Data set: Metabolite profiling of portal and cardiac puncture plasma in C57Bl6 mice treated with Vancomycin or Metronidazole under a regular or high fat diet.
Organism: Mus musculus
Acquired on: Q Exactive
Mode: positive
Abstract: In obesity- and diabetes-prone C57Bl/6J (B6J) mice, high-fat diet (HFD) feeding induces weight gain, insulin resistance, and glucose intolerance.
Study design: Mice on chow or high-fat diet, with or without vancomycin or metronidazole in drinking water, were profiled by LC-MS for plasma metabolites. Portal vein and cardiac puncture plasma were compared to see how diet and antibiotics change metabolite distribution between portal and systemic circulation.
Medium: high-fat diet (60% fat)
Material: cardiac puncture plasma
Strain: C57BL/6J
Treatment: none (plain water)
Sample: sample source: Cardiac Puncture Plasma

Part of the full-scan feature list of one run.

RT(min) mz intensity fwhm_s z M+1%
1.76 397.219 2.5e5 4 - -
1.76 339.214 2.2e5 4 - -
1.76 102.091 2.0e5 4 - -
1.76 454.169 2.0e5 5 - -
1.76 138.054 1.9e5 2 - -
1.76 353.229 1.7e5 4 - -
1.76 455.261 1.7e5 3 - -
1.76 461.271 2.1e6 3 1 23
1.76 360.235 1.1e6 5 - -
1.76 371.240 7.6e5 3 1 23
1.76 178.085 6.5e5 3 - -
1.76 389.251 6.2e5 4 - -
1.76 238.178 3.9e5 3 - -
1.76 411.234 3.6e5 4 - -
1.76 423.196 2.8e5 4 - -
1.76 560.229 1.8e5 4 - -
1.77 432.189 2.0e6 4 1 35
1.77 447.256 1.9e6 3 - -
1.77 156.137 1.4e6 3 - -
1.77 417.281 9.0e5 5 - -
1.77 364.230 8.8e5 4 1 20
1.77 174.148 5.3e5 4 - -
1.77 279.111 4.3e5 4 - -
1.77 242.181 4.2e5 5 - -
1.77 195.137 3.0e5 5 - -
1.77 124.111 2.5e5 4 - -
1.77 401.338 2.3e5 2 - -
1.77 210.111 2.3e5 3 - -
1.77 441.245 2.0e5 4 - -
1.77 265.178 2.0e5 7 - -
1.77 404.224 2.5e6 3 1 23
1.77 332.204 6.5e5 4 - -
1.77 378.209 5.5e5 3 - -
1.77 304.173 5.5e5 6 - -
1.77 347.204 4.3e5 5 - -
1.77 325.198 4.1e5 3 - -
1.77 306.225 3.7e5 3 - -
1.77 157.121 2.6e5 5 - -
1.77 272.184 2.5e5 5 - -
1.77 170.116 1.8e5 4 - -
1.78 375.271 2.4e6 3 1 22
1.78 357.261 2.4e6 3 1 20
1.78 279.074 1.7e6 3 1 16
1.78 350.214 1.0e6 3 1 21
1.78 327.214 8.2e5 5 1 20
1.78 329.193 7.3e5 6 1 18
1.78 225.147 7.1e5 6 - -
1.78 378.245 5.4e5 5 - -
1.78 375.235 5.1e5 4 - -
1.78 203.127 4.2e5 4 - -
1.78 594.577 3.9e5 2 - -
1.78 333.188 3.6e5 3 - -
1.78 564.370 3.4e5 3 - -
1.78 173.080 3.1e5 4 - -
1.78 129.090 3.1e5 8 - -
1.78 666.634 2.9e5 3 - -
1.78 409.180 2.9e5 4 - -
1.78 311.219 2.5e5 4 - -
1.78 277.218 2.4e5 3 - -
1.78 152.106 2.3e5 4 - -
1.78 383.203 2.2e5 3 - -
1.78 330.224 1.9e5 1 - -
1.78 313.198 1.7e6 7 1 22
1.78 469.238 1.5e6 3 1 26
1.78 390.209 1.1e6 3 - -
1.78 228.158 8.6e5 3 - -
1.78 392.261 7.3e5 4 - -
1.78 318.188 4.4e5 4 - -
1.78 476.281 4.4e5 3 - -
1.78 448.259 3.8e5 2 - -
1.78 143.106 3.6e5 3 - -
1.78 550.355 3.3e5 3 - -
1.78 309.204 3.0e5 3 - -
1.78 242.173 2.9e5 3 - -
1.78 364.193 2.7e5 2 - -
1.78 144.981 2.4e5 6 - -
1.78 319.282 2.3e5 2 - -
1.78 115.075 2.3e5 6 - -
1.78 415.229 2.4e6 3 1 21
1.78 406.313 1.7e6 3 - -
1.78 641.255 9.0e5 5 1 38
1.78 273.204 7.3e5 4 1 25
1.78 329.147 6.3e5 5 - -
1.78 295.188 6.3e5 3 - -
1.78 320.240 4.9e5 4 - -
1.78 232.153 4.9e5 4 - -
1.78 311.182 4.5e5 4 - -
1.78 210.148 4.1e5 2 - -
1.78 258.169 3.6e5 4 - -
1.78 631.235 3.4e5 3 - -
1.78 268.152 2.9e5 5 - -
1.78 132.044 2.7e5 3 - -
1.78 240.166 2.7e5 2 - -
1.78 346.254 2.4e5 2 - -
1.78 491.282 2.3e5 3 - -
1.78 290.157 2.2e5 3 - -
1.78 303.178 2.2e5 4 - -
1.78 307.188 2.1e5 5 - -
1.78 284.183 1.9e5 3 - -
1.78 325.235 1.8e5 4 - -
